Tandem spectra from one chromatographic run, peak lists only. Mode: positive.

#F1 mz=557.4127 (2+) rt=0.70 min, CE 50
# mz, rel. int. [%]
978.265, 4.7
261.307, 4.1
228.432, 41.3
228.399, 26.7
221.139, 3.6
177.112, 19.0
133.086, 100.0
117.092, 5.4

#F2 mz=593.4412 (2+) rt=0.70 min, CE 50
# mz, rel. int. [%]
1050.204, 6.2
861.590, 6.9
562.749, 7.4
491.778, 6.4
452.239, 7.2
285.010, 8.4
228.439, 24.1
228.407, 100.0
221.420, 6.1
221.140, 5.6
177.112, 20.8
176.034, 5.5
133.086, 79.3

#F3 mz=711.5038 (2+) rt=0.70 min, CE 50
# mz, rel. int. [%]
723.403, 8.5
228.438, 34.9
228.406, 100.0
220.441, 6.2
177.112, 25.3
175.928, 6.7
165.283, 6.2

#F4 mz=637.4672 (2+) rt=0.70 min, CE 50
# mz, rel. int. [%]
820.837, 7.9
581.244, 100.0
562.698, 6.9
525.181, 62.0
469.121, 15.1
393.087, 26.3
337.024, 60.5
228.436, 59.6
228.403, 88.8
225.846, 7.3
177.112, 27.6
163.015, 12.4
151.015, 11.4
147.117, 30.3
133.086, 89.0

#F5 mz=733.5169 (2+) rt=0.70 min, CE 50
# mz, rel. int. [%]
844.027, 5.4
527.654, 4.6
376.242, 5.5
369.665, 4.8
361.377, 4.9
233.402, 4.6
228.423, 100.0
228.391, 10.4
177.112, 20.2
158.952, 4.8

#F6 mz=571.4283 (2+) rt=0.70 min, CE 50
# mz, rel. int. [%]
805.392, 8.6
228.427, 100.0
228.396, 24.9
177.113, 25.5
166.767, 7.1
156.397, 8.0
133.086, 99.4

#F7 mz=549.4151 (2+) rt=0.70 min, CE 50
# mz, rel. int. [%]
964.525, 9.1
606.245, 9.1
228.428, 100.0
228.396, 28.0
177.112, 15.9
155.803, 7.9
133.086, 88.4
117.091, 12.9

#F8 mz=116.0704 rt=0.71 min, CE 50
# mz, rel. int. [%]
116.070, 22.9
70.065, 100.0

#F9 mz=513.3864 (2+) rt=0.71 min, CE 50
# mz, rel. int. [%]
792.936, 5.3
465.076, 5.8
457.288, 5.5
378.612, 5.3
362.089, 4.4
228.423, 69.8
177.113, 23.3
171.795, 4.3
134.090, 5.3
133.086, 100.0
124.081, 4.9

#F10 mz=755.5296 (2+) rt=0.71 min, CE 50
# mz, rel. int. [%]
618.218, 7.0
327.783, 8.7
250.892, 7.5
228.412, 100.0
177.112, 16.6

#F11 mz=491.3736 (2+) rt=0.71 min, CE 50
# mz, rel. int. [%]
406.457, 7.6
230.006, 7.5
228.428, 100.0
228.396, 33.1
177.112, 14.1
133.086, 80.6
105.033, 12.2

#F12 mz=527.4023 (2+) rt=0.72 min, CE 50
# mz, rel. int. [%]
240.663, 6.2
228.417, 100.0
210.609, 6.1
177.113, 23.4
153.081, 7.3
133.086, 69.1
131.736, 6.6

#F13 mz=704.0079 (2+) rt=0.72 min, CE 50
# mz, rel. int. [%]
766.014, 15.6
357.067, 25.0
299.063, 13.7
285.010, 26.2
228.434, 85.9
228.402, 100.0
226.873, 12.2
225.042, 17.2
177.112, 37.5

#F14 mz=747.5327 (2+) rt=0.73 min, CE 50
# mz, rel. int. [%]
1442.067, 16.2
814.261, 16.3
757.340, 15.4
536.656, 19.7
228.423, 100.0
199.450, 13.9
184.085, 20.6
177.112, 29.1

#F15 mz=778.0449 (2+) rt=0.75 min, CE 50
# mz, rel. int. [%]
1067.923, 13.6
596.238, 11.6
554.756, 12.9
499.593, 12.4
383.141, 14.2
372.454, 12.7
361.027, 12.6
357.068, 28.0
356.070, 14.3
355.070, 23.7
301.060, 15.1
299.062, 37.4
286.008, 14.2
285.011, 41.3
267.997, 13.1
238.827, 12.6
230.593, 12.9
228.411, 100.0
226.042, 17.5
225.043, 30.1
177.113, 21.5

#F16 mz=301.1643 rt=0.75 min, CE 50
# mz, rel. int. [%]
228.418, 100.0
81.543, 10.0
57.225, 10.3
55.927, 12.5

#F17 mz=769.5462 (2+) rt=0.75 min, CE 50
# mz, rel. int. [%]
1124.352, 8.9
777.308, 9.1
446.023, 8.5
255.366, 9.1
228.417, 100.0
227.791, 8.1
217.251, 8.4
177.113, 12.7

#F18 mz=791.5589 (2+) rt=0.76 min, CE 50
# mz, rel. int. [%]
530.674, 14.1
282.835, 11.0
262.941, 14.0
247.077, 14.6
228.437, 47.8
228.405, 100.0

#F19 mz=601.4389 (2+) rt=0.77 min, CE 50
# mz, rel. int. [%]
296.049, 5.5
228.417, 100.0
211.219, 5.9
177.112, 23.6
136.461, 6.1
134.090, 6.9
133.086, 85.3
133.058, 6.1
131.240, 5.0
131.070, 7.8
127.045, 5.4

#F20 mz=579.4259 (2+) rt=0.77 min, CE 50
# mz, rel. int. [%]
924.042, 7.3
892.432, 7.7
644.876, 6.4
577.782, 6.0
228.439, 19.5
228.408, 100.0
177.112, 23.0
151.225, 5.8
133.086, 75.4
131.070, 9.8

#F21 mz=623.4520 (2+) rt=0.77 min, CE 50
# mz, rel. int. [%]
511.258, 13.6
464.034, 5.0
455.197, 17.5
423.627, 5.0
399.136, 12.6
343.074, 8.6
251.048, 6.1
239.020, 4.9
228.417, 100.0
221.138, 5.6
177.113, 21.9
133.086, 71.2

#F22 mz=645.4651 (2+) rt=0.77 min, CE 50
# mz, rel. int. [%]
1150.183, 7.2
627.278, 7.2
452.920, 6.8
371.224, 6.1
228.439, 30.6
228.406, 100.0
185.688, 6.0
177.113, 25.3
145.048, 8.1

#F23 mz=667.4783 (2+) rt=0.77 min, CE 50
# mz, rel. int. [%]
644.091, 6.3
637.298, 6.4
377.624, 6.1
309.786, 6.7
228.425, 100.0
228.395, 13.3
225.043, 6.9
179.950, 5.7
177.112, 22.4
145.783, 7.2
138.602, 6.6

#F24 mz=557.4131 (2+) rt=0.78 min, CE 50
# mz, rel. int. [%]
957.598, 5.5
888.513, 5.9
228.443, 6.9
228.417, 100.0
177.112, 14.9
171.923, 4.9
150.608, 5.4
134.089, 7.7
133.086, 68.1
124.081, 5.7
117.091, 10.6

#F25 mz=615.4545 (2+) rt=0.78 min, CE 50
# mz, rel. int. [%]
1053.320, 6.2
967.496, 6.5
938.306, 6.2
622.777, 5.7
525.451, 6.3
228.439, 21.2
228.408, 100.0
189.782, 5.5
177.112, 22.8
149.259, 5.4
146.094, 8.7
133.086, 96.6
128.840, 6.4

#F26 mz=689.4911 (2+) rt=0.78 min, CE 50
# mz, rel. int. [%]
1125.675, 7.6
389.893, 7.6
343.036, 6.3
228.428, 100.0
228.396, 27.8
177.113, 19.5

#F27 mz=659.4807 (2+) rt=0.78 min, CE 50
# mz, rel. int. [%]
421.039, 4.2
369.452, 5.1
246.340, 4.4
228.417, 100.0
228.391, 7.0
177.112, 16.7
141.403, 4.5

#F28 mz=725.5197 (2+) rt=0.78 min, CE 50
# mz, rel. int. [%]
1255.881, 22.7
291.369, 19.0
228.435, 55.8
228.404, 100.0
182.410, 18.8
177.113, 44.4

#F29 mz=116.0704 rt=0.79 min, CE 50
# mz, rel. int. [%]
116.071, 21.8
70.065, 100.0

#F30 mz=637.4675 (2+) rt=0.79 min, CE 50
# mz, rel. int. [%]
1181.945, 7.8
1120.682, 9.5
722.851, 8.4
581.246, 21.5
562.544, 8.2
525.178, 16.1
337.023, 14.0
288.524, 7.4
228.439, 21.4
228.408, 100.0
177.113, 21.9
134.720, 6.8
133.086, 71.5

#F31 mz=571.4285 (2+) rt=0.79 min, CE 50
# mz, rel. int. [%]
312.350, 6.5
310.520, 6.1
291.769, 5.5
279.450, 6.0
263.837, 6.2
228.412, 100.0
177.113, 13.8
173.552, 5.6
157.749, 5.8
133.086, 63.3
131.373, 6.1
124.080, 6.7

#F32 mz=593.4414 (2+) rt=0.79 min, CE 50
# mz, rel. int. [%]
536.465, 4.7
466.834, 5.3
376.809, 5.0
310.022, 4.6
228.424, 100.0
228.393, 9.4
217.636, 4.7
177.112, 12.9
146.093, 5.8
133.086, 44.8
131.070, 5.6

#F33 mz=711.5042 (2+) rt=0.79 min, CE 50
# mz, rel. int. [%]
923.524, 11.7
912.624, 11.2
715.655, 9.8
607.219, 10.3
539.234, 9.7
228.431, 100.0
228.399, 55.3
177.112, 15.2

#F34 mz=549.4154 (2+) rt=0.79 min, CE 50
# mz, rel. int. [%]
426.917, 6.7
425.931, 7.5
228.428, 100.0
228.396, 31.7
177.112, 15.2
155.251, 6.0
133.086, 59.9
130.585, 6.6
117.092, 9.1

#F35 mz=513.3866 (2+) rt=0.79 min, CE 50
# mz, rel. int. [%]
731.741, 14.1
274.278, 11.3
228.417, 100.0
177.112, 29.4
174.619, 11.8
133.086, 68.8

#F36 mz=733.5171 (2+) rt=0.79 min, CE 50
# mz, rel. int. [%]
593.864, 6.3
332.530, 7.0
311.222, 7.5
284.969, 7.0
228.423, 100.0
177.112, 11.5
165.810, 6.7

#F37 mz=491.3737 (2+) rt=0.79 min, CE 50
# mz, rel. int. [%]
855.936, 5.4
423.467, 4.5
326.017, 5.2
286.273, 5.9
267.041, 6.3
228.441, 14.5
228.410, 100.0
191.504, 4.6
165.352, 5.3
133.086, 22.4

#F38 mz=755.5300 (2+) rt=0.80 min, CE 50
# mz, rel. int. [%]
1500.286, 9.0
596.794, 7.8
259.778, 7.8
256.364, 7.2
228.438, 25.5
228.407, 100.0
177.112, 9.6
167.715, 8.5
163.276, 8.1

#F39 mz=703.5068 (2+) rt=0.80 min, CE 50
# mz, rel. int. [%]
765.215, 12.3
539.248, 9.9
356.073, 21.0
286.011, 12.7
285.010, 26.7
228.437, 57.5
228.404, 100.0
226.044, 14.6
225.043, 21.9
177.112, 16.6

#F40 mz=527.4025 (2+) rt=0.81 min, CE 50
# mz, rel. int. [%]
436.198, 13.6
228.409, 100.0
163.922, 12.3
133.086, 68.7

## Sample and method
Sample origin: Escherichia coli
MS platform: Thermo Orbitrap Exploris 240
Run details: strain: clinical isolate; time: 4 h; material: culture supernatant; treatment: untreated growth control
Project: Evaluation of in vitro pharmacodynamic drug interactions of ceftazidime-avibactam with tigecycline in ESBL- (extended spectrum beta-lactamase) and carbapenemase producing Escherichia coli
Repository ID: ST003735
